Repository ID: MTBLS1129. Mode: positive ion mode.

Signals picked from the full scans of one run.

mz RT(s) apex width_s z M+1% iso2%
388.394 432 7.7e3 3 1 30 -
359.150 433 8.0e3 2 1 29 -
252.643 433 5.2e4 4 2 25 -
725.553 433 2.2e4 4 1 43 20
445.268 433 1.3e4 4 1 20 -
484.252 433 8.7e3 3 - - -
312.327 433 8.0e3 4 1 22 -
867.537 433 5.9e3 4 1 50 -
567.271 433 5.3e3 4 1 32 -
466.721 433 3.4e4 3 - - -
504.280 433 3.4e4 4 1 22 10
294.316 433 2.4e4 4 1 22 -
461.234 433 2.1e4 4 1 23 -
510.293 433 1.9e4 3 1 22 10
466.832 433 1.7e4 3 1 36 -
522.247 433 1.3e4 4 1 30 48
485.305 433 1.0e4 3 2 65 -
484.246 433 8.4e3 4 - - -
448.318 433 7.2e3 4 - - -
534.302 433 6.3e3 4 1 41 25
735.412 433 5.8e3 4 1 50 -
392.292 433 5.6e3 4 - - -
785.584 433 5.4e3 19 - - -
478.386 434 7.5e3 2 1 30 -
733.399 434 7.5e3 3 1 39 -
482.420 435 2.0e4 3 1 30 -
510.391 435 1.7e4 3 1 25 -
508.373 435 1.3e4 2 - - -
379.284 435 1.1e4 3 1 30 -
401.265 435 9.5e3 3 1 26 -
564.261 435 6.6e3 8 1 35 -
261.130 435 6.1e3 3 - - -
526.314 436 7.2e4 9 1 20 4
485.112 436 3.0e4 3 1 42 25
548.293 436 1.7e4 11 1 25 -
508.302 436 1.2e4 7 1 29 -
341.305 436 1.1e4 12 1 27 -
371.264 437 5.5e3 28 - - -
279.233 437 1.1e4 6 - - -
229.139 437 6.8e3 6 - - -
340.393 438 9.9e3 3 - - -
165.990 438 9.9e3 88 - - -
133.063 438 5.4e3 51 - - -
229.142 439 6.0e3 6 - - -
514.324 439 1.0e4 4 - - -
788.612 439 8.7e3 23 - - -
627.532 439 7.6e3 8 - - -
493.325 439 2.1e4 3 - - -
337.273 439 1.0e4 4 - - -
263.237 439 8.4e3 4 - - -
785.580 440 5.8e3 5 - - -
439.233 440 5.7e3 3 1 30 -
279.096 440 1.6e4 3 - - -
377.265 440 9.2e3 3 1 22 -
625.389 440 7.7e3 15 - - -
427.297 440 6.5e3 2 - - -
355.283 440 6.3e3 9 1 39 -
217.104 441 7.7e3 10 - - -
605.547 441 6.2e3 53 - - -
472.360 441 5.9e3 27 1 37 -
344.261 442 5.3e3 4 - - -
785.591 442 5.8e3 3 - - -
229.139 443 6.7e3 6 - - -
225.911 443 8.2e3 6 - - -
261.133 443 6.8e3 2 - - -
217.107 443 8.6e3 7 - - -
478.328 444 6.6e3 11 - - -
735.421 444 1.8e4 3 1 42 13
184.986 444 9.3e3 61 - - -
735.414 444 1.9e4 3 1 40 13
472.366 444 6.4e3 3 - - -
261.130 445 6.9e3 6 - - -
605.553 446 6.3e3 6 - - -
538.382 446 5.3e3 2 - - -
669.415 446 5.7e3 52 - - -
396.457 446 6.7e3 3 1 29 -
357.138 446 5.2e3 34 - - -
367.195 447 7.3e4 3 1 20 4
198.185 447 6.5e4 195 - - -
311.239 447 3.3e4 3 1 24 -
387.163 447 1.3e4 3 - - -
351.222 447 1.3e4 3 - - -
435.179 447 7.9e3 3 - - -
149.082 447 5.6e3 61 - - -
373.213 448 4.1e4 3 1 21 -
385.167 448 3.7e4 3 - - -
279.096 448 2.2e4 5 - - -
351.217 448 1.4e4 4 1 37 20
518.360 448 1.2e4 3 1 29 -
293.226 448 7.7e3 3 1 22 -
804.545 448 6.3e3 9 1 32 -
383.165 448 6.0e3 2 1 29 -
142.979 448 5.8e3 5 - - -
832.578 448 5.6e3 9 1 39 -
435.184 448 6.7e3 3 - - -
480.344 448 5.9e3 5 - - -
305.247 449 1.6e4 4 1 20 -
679.415 449 9.3e3 3 1 35 -
125.086 449 1.2e4 31 - - -
256.263 450 1.6e4 5 - - -
